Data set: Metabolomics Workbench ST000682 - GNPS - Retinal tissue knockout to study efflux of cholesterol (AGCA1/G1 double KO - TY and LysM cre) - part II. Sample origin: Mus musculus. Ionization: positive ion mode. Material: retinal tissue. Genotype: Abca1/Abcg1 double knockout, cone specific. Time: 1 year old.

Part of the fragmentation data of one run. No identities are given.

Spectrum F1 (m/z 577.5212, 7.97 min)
121.1027[1]
247.2397[2]
252.2686[6]
264.2676[64]
265.2696[8]
282.2782[9]
292.3017[14]
310.3148[2]
361.1317[1]
361.2752[6]
546.5747[2]
558.5458[3]
558.5724[5]
559.5465[1]
559.5663[1]
577.5195[100]

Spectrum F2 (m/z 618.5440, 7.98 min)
240.2689[3]
252.2690[5]
264.2680[39]
265.2692[10]
282.2799[6]
292.3004[6]
361.2726[28]
546.5675[3]
558.5656[3]
559.5629[2]
576.5704[80]
577.3511[3]
577.5188[100]
577.5779[21]
601.5032[2]

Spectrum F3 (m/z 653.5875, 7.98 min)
59.0630[8]
264.2681[9]
265.2664[3]
361.2740[13]
576.5723[25]
577.5174[41]
618.5139[100]

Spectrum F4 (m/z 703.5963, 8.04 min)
59.0630[30]
203.1813[4]
269.2280[8]
287.2375[19]
341.3060[33]
361.2748[7]
584.5798[3]
602.5914[21]
620.5980[5]
627.5436[9]
643.5168[11]
643.5837[77]
645.5488[100]
703.5994[73]

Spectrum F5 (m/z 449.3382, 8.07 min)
59.0630[36]
149.0233[100]
167.0335[8]
279.1605[6]
391.2851[21]
449.3391[13]

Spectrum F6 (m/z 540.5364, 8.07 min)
149.0233[10]
165.0926[1]
167.0311[1]
256.2622[8]
279.1636[2]
283.2631[2]
284.2961[3]
311.2934[8]
391.2829[13]
449.3392[23]
478.2238[1]
478.3877[41]
478.4551[1]
523.5021[1]
540.5333[100]

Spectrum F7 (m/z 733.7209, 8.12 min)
88.1131[3]
184.0737[3]
313.2745[4]
628.6049[9]
668.5280[26]
668.5935[100]
704.5644[10]
704.6016[3]
704.6671[84]
733.7191[12]

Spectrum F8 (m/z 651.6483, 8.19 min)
59.0637[7]
264.2692[6]
282.2818[7]
300.2934[5]
318.2947[2]
340.3481[3]
352.2361[4]
352.2710[2]
352.3559[17]
492.3940[3]
492.4111[3]
604.5908[6]
604.6210[3]
622.6168[41]
640.4749[3]
640.5392[3]
640.6262[100]
651.6508[25]

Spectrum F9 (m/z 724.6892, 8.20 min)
361.2759[2]
579.5349[100]
622.6196[5]
640.6129[11]
640.6380[8]
651.5290[7]
651.6528[3]
677.5167[2]
694.5446[20]
694.6741[2]
698.5983[3]
698.6586[4]
698.6836[5]
724.6915[4]

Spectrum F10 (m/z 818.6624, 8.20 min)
184.0740[23]
361.2734[2]
492.4091[2]
579.5330[100]
583.5051[2]
604.6057[2]
622.6212[13]
640.6227[14]
651.5229[4]
651.6495[4]
694.5420[15]
694.5756[3]
698.6656[5]
698.7009[2]
724.5253[8]
724.6812[8]
760.5859[5]
818.6712[84]

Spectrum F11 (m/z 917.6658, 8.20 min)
184.0737[22]
185.0751[2]
579.5338[55]
622.6131[6]
640.6242[11]
651.5314[3]
651.6507[2]
694.5356[11]
698.6466[3]
724.5378[3]
724.6797[3]
760.5648[2]
760.6020[5]
818.6669[100]
917.6530[11]

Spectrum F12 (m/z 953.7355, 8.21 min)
184.0733[10]
579.5369[48]
622.6212[4]
640.6309[12]
651.5504[2]
694.5421[11]
698.6657[4]
698.6956[2]
724.5245[5]
724.7050[4]
760.5912[8]
818.5643[3]
818.6682[100]
837.6785[3]
917.6625[39]
917.8205[2]
953.7311[33]

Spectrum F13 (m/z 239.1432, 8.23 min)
53.0415[7]
59.0518[35]
59.0608[100]
84.0867[9]
127.0464[12]
127.0591[12]
127.0862[35]
139.0958[48]
163.0699[52]
163.0816[20]

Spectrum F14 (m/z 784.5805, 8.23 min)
146.9812[2]
184.0721[4]
239.1399[2]
301.1402[100]
579.2974[5]
579.5366[36]
725.5095[5]
784.5889[71]

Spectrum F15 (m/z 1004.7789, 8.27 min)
184.0719[16]
946.7300[100]
1004.7833[34]

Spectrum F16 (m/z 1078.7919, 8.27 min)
184.0731[12]
946.7308[78]
1004.7822[20]
1020.7448[100]
1078.7969[32]

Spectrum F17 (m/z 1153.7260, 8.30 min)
1009.6668[2]
1046.7611[29]
1068.7401[26]
1071.7556[4]
1084.7130[3]
1109.7411[3]
1133.8446[2]
1144.7330[100]
1153.7239[78]

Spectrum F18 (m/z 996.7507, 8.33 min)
184.0731[10]
972.7456[92]
996.7426[100]

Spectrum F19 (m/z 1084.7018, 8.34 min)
901.6505[4]
972.7442[16]
996.7425[100]
1025.6447[43]
1081.2471[2]

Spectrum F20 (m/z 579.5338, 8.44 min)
264.2689[16]
294.2810[9]
301.1425[71]
516.5155[36]
534.5266[100]
579.5351[31]

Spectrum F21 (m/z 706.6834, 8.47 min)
59.0625[16]
387.2910[6]
495.2665[7]
551.3341[7]
607.3937[9]
630.6211[14]
663.4544[27]
670.6118[100]
672.6132[37]
680.4793[2]
680.4983[2]
680.5732[2]
680.6687[24]
706.6857[65]

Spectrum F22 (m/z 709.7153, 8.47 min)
88.1140[3]
264.2710[2]
387.2883[5]
495.2659[4]
551.3266[8]
607.3948[10]
630.6208[16]
645.5544[3]
648.6326[4]
663.4566[28]
670.6121[94]
672.4428[3]
672.5538[5]
672.6169[26]
680.4963[2]
680.5988[4]
680.6660[28]
706.4590[4]
706.5432[3]
706.6119[3]
706.6776[100]
709.7125[7]

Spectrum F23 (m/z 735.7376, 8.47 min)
88.1136[8]
184.0741[25]
185.0792[4]
387.2946[6]
495.2651[4]
551.3265[6]
607.3951[9]
630.6164[17]
645.5363[4]
648.6307[6]
663.4549[31]
670.6067[100]
672.5597[8]
672.6216[31]
680.4775[5]
680.6643[24]
706.6825[79]
709.5917[5]
709.6519[6]
709.7027[11]
709.7428[5]
735.7385[28]

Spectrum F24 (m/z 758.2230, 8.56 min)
149.0442[1]
167.0552[1]
221.0846[1]
225.0429[1]
239.0945[2]
281.0508[2]
285.0093[1]
295.1045[1]
299.0620[13]
341.0182[1]
344.9773[1]
355.0706[5]
359.0290[6]
415.0370[5]
429.0886[8]
503.1073[12]
631.5673[2]
666.6085[2]
741.1932[1]
755.8057[1]
758.2226[100]

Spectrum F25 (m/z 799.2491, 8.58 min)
59.0631[11]
149.0219[4]
150.0244[1]
167.0372[2]
184.0744[1]
279.1591[2]
391.2860[10]
392.2896[12]
487.2165[1]
554.4495[1]
614.5554[1]
636.5841[1]
658.5067[1]
658.5362[1]
658.5878[1]
739.4231[1]
755.4734[1]
756.4923[2]
782.6332[1]
797.0399[1]
799.2545[100]

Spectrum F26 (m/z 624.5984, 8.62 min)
59.0634[15]
149.0230[100]
209.0794[9]
251.0316[6]
279.1588[10]
284.2963[14]
363.1642[7]
380.1678[5]
380.2581[13]
380.2773[34]
380.3358[10]
431.0869[7]
447.1104[8]
464.2364[10]
464.3037[27]
464.3734[63]
464.4393[11]
464.4964[4]
546.2731[4]
606.6152[24]
606.6399[10]
607.5994[29]

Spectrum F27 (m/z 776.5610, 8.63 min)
149.0222[12]
184.0726[8]
380.2658[3]
380.2866[7]
385.2720[34]
392.2940[13]
464.3696[17]
551.3104[4]
589.5484[4]
606.6185[20]
607.5851[4]
607.6128[7]
624.4094[5]
624.4910[6]
624.5325[8]
624.5723[4]
624.6298[39]
635.5232[7]
716.4535[9]
716.4819[5]
718.5508[4]
776.5662[100]

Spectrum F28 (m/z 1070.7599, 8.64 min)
184.0735[1]
865.7090[1]
887.6915[10]
974.7628[10]
1011.6851[17]
1067.3357[2]
1070.7573[100]

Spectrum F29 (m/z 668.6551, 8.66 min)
250.2564[7]
252.2722[3]
264.2694[48]
282.2780[14]
337.2179[11]
363.1629[3]
449.2502[4]
449.3351[61]
449.3728[5]
449.4257[3]
475.2932[5]
492.3809[4]
492.4164[14]
588.6033[3]
600.5986[7]
600.6285[4]
618.6195[87]
632.6309[4]
636.6193[12]
636.6481[16]
650.6472[24]
668.6490[100]

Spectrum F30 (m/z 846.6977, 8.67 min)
184.0742[20]
264.2712[14]
412.3742[4]
449.3369[30]
475.3015[4]
618.6235[49]
619.6115[7]
636.4178[9]
636.4654[9]
636.6335[6]
636.6555[6]
650.6313[12]
650.6619[15]
668.5422[6]
668.6487[100]
690.6394[61]
726.5379[7]
726.5719[5]
726.6783[9]
726.7024[13]
788.6254[19]
846.6974[87]

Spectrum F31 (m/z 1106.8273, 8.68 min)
184.0732[5]
1027.6572[4]
1048.7761[92]
1074.7933[100]
1086.7327[30]
1106.8315[32]

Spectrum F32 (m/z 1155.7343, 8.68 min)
184.0730[3]
1048.7792[100]
1070.7489[14]
1074.7938[50]
1086.7374[13]
1097.7794[7]
1106.8318[25]
1155.7391[65]

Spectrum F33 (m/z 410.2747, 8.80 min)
59.0624[6]
87.0443[4]
132.1369[52]
149.0270[12]
150.0280[3]
151.0316[6]
259.1890[6]
261.1058[3]
261.1332[3]
279.0890[13]
313.2014[3]
350.3319[7]
350.3469[11]
366.1376[12]
366.2000[3]
366.2637[100]
371.1981[5]
371.2465[10]
371.2729[4]
371.3140[5]
371.3361[2]
410.2775[5]

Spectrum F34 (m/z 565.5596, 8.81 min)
59.0634[3]
132.1358[3]
167.9978[2]
279.0871[2]
279.0981[3]
350.3331[5]
366.2664[35]
371.2228[4]
371.3219[4]
393.2938[3]
478.3899[100]

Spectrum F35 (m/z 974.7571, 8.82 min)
184.0736[13]
478.3871[7]
495.2748[3]
551.3275[3]
565.5473[3]
579.5357[100]
607.3923[4]
634.6389[5]
652.5909[29]
663.4561[10]
663.5328[23]
694.5386[18]
974.7592[100]

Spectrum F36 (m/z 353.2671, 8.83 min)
59.0644[15]
74.0983[100]
75.0983[27]
84.0841[2]
127.0852[21]
182.9655[13]
353.2674[19]

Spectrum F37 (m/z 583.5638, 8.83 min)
57.0322[2]
57.0729[3]
59.0682[4]
181.1249[4]
227.1475[3]
268.9490[5]
293.1869[6]
313.2760[100]
313.3008[3]
336.1750[5]
341.3184[5]
353.1229[16]
353.1719[8]
353.1826[6]
353.2374[23]
353.2711[44]
353.3610[72]
565.5386[37]
565.5634[44]
565.5953[14]
566.5488[11]
583.5598[25]

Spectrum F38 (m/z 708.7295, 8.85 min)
59.0629[22]
607.5676[3]
612.5897[4]
632.6305[4]
633.5834[8]
647.5598[100]
668.5453[2]
668.6194[7]

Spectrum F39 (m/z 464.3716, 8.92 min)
74.0979[16]
149.0231[100]
167.0346[8]
198.9935[2]
207.0880[2]
279.1609[13]
391.2841[40]
440.2838[4]
440.3124[5]
464.3725[10]

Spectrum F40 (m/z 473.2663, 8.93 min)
59.0632[29]
149.0239[67]
167.0340[12]
175.1356[6]
198.9807[7]
203.1237[6]
209.0751[9]
279.1624[30]
390.0437[8]
391.2833[100]
440.2832[11]
440.3012[4]
440.3558[23]
453.2991[10]
453.3161[10]
453.3331[5]
464.2552[3]
464.3084[12]
464.3662[8]
470.2563[11]
470.3444[37]
470.3958[5]

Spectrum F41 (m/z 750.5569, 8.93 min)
88.1124[17]
149.0227[10]
279.1592[5]
307.1086[2]
363.1610[2]
363.1750[5]
391.2830[19]
440.2708[4]
440.3249[3]
453.3152[3]
464.3722[5]
470.3383[9]
473.2726[9]
473.4341[3]
492.3074[2]
492.4094[25]
492.4479[2]
709.3818[90]
750.5591[100]

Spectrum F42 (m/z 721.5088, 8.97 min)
59.0624[4]
301.1414[79]
338.2214[2]
338.3373[2]
397.2766[6]
413.2675[100]
480.3928[2]
691.4246[18]
691.6680[3]

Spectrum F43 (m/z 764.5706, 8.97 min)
102.1280[3]
184.0725[6]
301.1392[51]
338.3390[3]
397.2756[13]
413.2625[81]
451.2202[2]
480.4026[2]
579.5334[15]
580.5391[5]
606.5589[3]
623.5154[4]
691.3979[5]
691.4293[11]
721.4949[66]
721.5701[100]
721.7088[3]

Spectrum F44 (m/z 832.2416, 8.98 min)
184.0743[1]
239.0936[4]
299.0614[6]
301.1405[3]
355.0703[22]
359.0269[2]
413.2668[7]
415.0357[2]
429.0856[4]
491.3447[2]
503.1084[4]
577.1245[2]
579.5337[4]
691.4203[2]
721.4915[8]
721.5743[14]
743.6213[7]
761.6328[2]
764.5847[15]
778.5684[3]
778.6603[8]
832.2420[100]

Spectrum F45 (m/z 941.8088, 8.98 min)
184.0733[5]
239.0945[5]
299.0624[9]
355.0700[27]
359.0316[3]
413.2642[2]
415.0379[3]
429.0938[4]
503.1075[4]
579.5399[3]
721.4791[3]
721.5820[9]
743.6245[3]
764.5255[2]
764.5911[7]
778.5761[2]
778.6460[3]
832.2412[100]
832.5010[2]
832.5800[5]
941.8044[16]

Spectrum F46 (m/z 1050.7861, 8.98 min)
184.0728[7]
832.2390[13]
841.7059[3]
941.8087[4]
965.6850[7]
1024.7727[68]
1050.7875[100]

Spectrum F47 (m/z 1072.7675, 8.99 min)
184.0732[5]
832.2372[5]
965.6858[2]
1024.7731[34]
1050.7902[100]
1072.7681[32]

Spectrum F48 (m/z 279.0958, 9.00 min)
57.0723[2]
121.0289[11]
149.0233[100]
205.0863[18]

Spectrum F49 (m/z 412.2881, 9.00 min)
59.0508[5]
59.0606[3]
87.0439[5]
149.0229[51]
175.1343[3]
279.0915[7]
281.9433[2]
348.1808[2]
366.1241[5]
366.1989[6]
366.2647[100]
366.3686[3]
395.2756[9]

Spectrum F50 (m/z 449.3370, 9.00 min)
59.0629[100]
149.0222[8]
279.0957[4]
366.2654[22]
395.2728[3]
412.2924[5]
449.3428[22]

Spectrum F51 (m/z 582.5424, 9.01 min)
149.0216[14]
279.0942[14]
281.2443[12]
302.1453[2]
304.1682[2]
308.1988[2]
309.0468[2]
309.2751[28]
337.3076[8]
366.2659[69]
395.2650[10]
395.2897[3]
412.2513[3]
412.2849[15]
412.3304[2]
412.3942[2]
449.2719[2]
449.3020[4]
449.3414[100]
449.4079[5]
565.5712[10]
582.5440[28]

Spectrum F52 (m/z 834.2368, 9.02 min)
184.0727[31]
647.4572[19]
699.4940[4]
699.6043[3]
734.5682[34]
757.5463[5]
757.6537[8]
788.6166[100]
834.2319[25]

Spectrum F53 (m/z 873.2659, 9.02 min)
59.0630[3]
184.0726[21]
355.0696[4]
505.1059[2]
647.4588[18]
699.4980[4]
734.5739[29]
757.5485[4]
757.6537[6]
757.6953[3]
788.5195[2]
788.6173[100]
834.2454[32]
834.5000[5]
834.5986[87]
834.7717[2]
873.2718[13]

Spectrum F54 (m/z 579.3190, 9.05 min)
301.1411[100]

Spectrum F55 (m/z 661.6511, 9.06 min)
301.1420[100]
346.3337[2]
360.3534[3]
579.2980[13]
579.5347[20]
626.6144[38]
661.6533[7]

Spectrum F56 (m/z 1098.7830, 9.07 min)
579.5356[44]
626.6109[2]
666.6049[5]
694.5361[10]
915.7217[4]
1039.7169[6]
1098.7908[100]

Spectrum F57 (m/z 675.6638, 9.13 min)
360.3529[46]
640.6295[100]
658.6409[4]
675.6675[23]

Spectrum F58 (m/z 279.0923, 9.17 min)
121.0290[11]
149.0232[100]
205.0858[17]

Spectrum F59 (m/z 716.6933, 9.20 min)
59.0630[27]
360.3530[20]
640.6296[100]
716.6935[83]

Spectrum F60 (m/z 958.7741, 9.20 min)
301.1415[32]
640.6302[12]
680.6216[100]
716.6938[29]
958.7756[34]

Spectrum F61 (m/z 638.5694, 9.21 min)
57.0769[3]
123.1184[10]
137.1365[7]
151.1501[10]
509.1932[37]
565.2563[30]
621.3071[100]
621.3352[8]
621.6190[23]

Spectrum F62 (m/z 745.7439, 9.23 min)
88.1134[12]
640.6280[2]
681.6284[100]
717.6985[34]
745.7436[8]

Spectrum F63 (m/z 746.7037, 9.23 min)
88.1141[3]
89.0733[3]
640.6371[3]
680.6282[2]
681.6271[100]
717.6983[33]
746.7067[8]
